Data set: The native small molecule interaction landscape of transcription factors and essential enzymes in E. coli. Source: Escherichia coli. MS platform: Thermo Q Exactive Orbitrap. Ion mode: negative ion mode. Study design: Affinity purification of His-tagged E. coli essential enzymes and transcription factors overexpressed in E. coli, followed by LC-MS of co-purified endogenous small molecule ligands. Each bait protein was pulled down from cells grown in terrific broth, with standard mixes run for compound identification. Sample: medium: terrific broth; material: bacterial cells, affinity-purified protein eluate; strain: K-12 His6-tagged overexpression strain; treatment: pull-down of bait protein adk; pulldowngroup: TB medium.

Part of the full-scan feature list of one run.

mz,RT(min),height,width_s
149.008,1.27,3.0e5,30
224.915,1.27,2.9e5,41
264.908,1.27,2.7e5,36
384.875,1.27,1.9e5,13
187.954,1.31,1.7e5,20
293.920,1.31,1.6e5,15
171.959,1.33,1.9e5,21
158.943,1.33,1.8e5,33
231.087,1.49,1.7e5,24
200.092,1.51,2.0e5,22
177.076,1.51,1.6e5,29
156.029,1.53,1.8e5,28
130.050,1.97,2.8e5,419
198.040,3.40,2.8e5,18
277.129,3.46,2.9e5,18
168.029,3.46,1.5e5,24
170.081,3.53,5.2e5,20
126.091,3.53,1.9e5,22
152.034,3.59,2.7e5,17
228.123,3.70,3.9e5,10
184.097,4.06,6.7e5,19
140.107,4.06,2.2e5,19
243.160,4.21,2.1e5,8
172.957,5.08,8.7e5,246
133.013,5.11,1.8e5,177
170.978,5.13,2.9e5,247
216.853,5.17,3.0e5,25
242.176,5.21,1.3e6,8
194.905,5.23,5.1e6,128
195.905,5.23,8.1e5,125
272.883,5.23,6.7e5,55
133.068,5.23,4.1e5,9
192.910,5.23,2.5e5,128
196.902,5.23,2.1e5,126
273.883,5.23,1.4e5,51
133.068,5.30,4.4e5,14
119.052,5.30,2.3e5,47
159.083,5.66,7.5e5,20
162.959,5.72,1.8e5,46
228.931,5.74,1.8e5,41
167.052,6.00,2.4e5,117
125.899,6.04,1.4e5,29
157.122,6.08,1.6e6,14
120.065,6.23,2.7e5,432
227.165,6.33,2.3e5,9
293.176,6.50,9.3e5,10
171.138,6.50,8.5e5,12
238.869,6.50,6.4e5,61
234.872,6.50,5.3e5,60
239.871,6.50,3.6e5,61
242.872,6.50,3.5e5,60
236.870,6.50,3.5e5,60
240.870,6.52,8.9e5,60
309.170,6.52,1.8e5,9
221.121,6.56,1.5e5,11
237.871,6.65,6.1e5,61
185.154,6.71,2.4e5,12
313.238,6.71,2.0e5,6
221.121,6.77,2.3e6,5
447.134,6.79,3.3e5,6
193.071,6.83,1.1e6,9
123.901,6.83,5.9e5,158
118.926,6.83,3.3e5,133
166.039,6.83,2.4e5,11
165.040,6.85,2.2e6,11
199.169,6.85,2.1e6,6
149.008,6.85,4.8e5,12
318.207,6.85,2.2e5,5
179.055,6.85,1.7e5,10
412.966,6.87,3.7e5,7
368.976,6.87,2.7e5,9
279.917,6.89,4.7e5,6
270.207,6.91,2.0e5,6
159.893,6.93,5.8e5,109
277.144,6.93,1.5e5,9
299.259,6.98,2.0e5,7
213.185,7.00,4.8e5,10
125.899,7.00,2.1e5,77
121.065,7.02,5.1e5,18
355.285,7.02,1.4e5,7
494.969,7.04,1.8e5,6
164.894,7.12,3.7e5,108
227.201,7.14,1.1e7,6
161.912,7.14,2.3e5,106
162.892,7.16,9.0e5,111
160.892,7.16,6.4e5,111
156.894,7.16,5.3e5,114
161.893,7.16,3.5e5,115
341.280,7.16,1.7e5,6
184.983,7.18,1.1e6,6
158.892,7.18,3.5e5,109
226.181,7.20,3.5e5,11
179.055,7.20,1.6e5,10
361.205,7.22,2.3e5,5
239.059,7.24,4.6e6,7
223.028,7.24,2.7e6,7
240.058,7.24,5.4e5,7
224.027,7.24,4.1e5,6
265.147,7.26,1.3e8,6
297.152,7.26,4.0e6,7
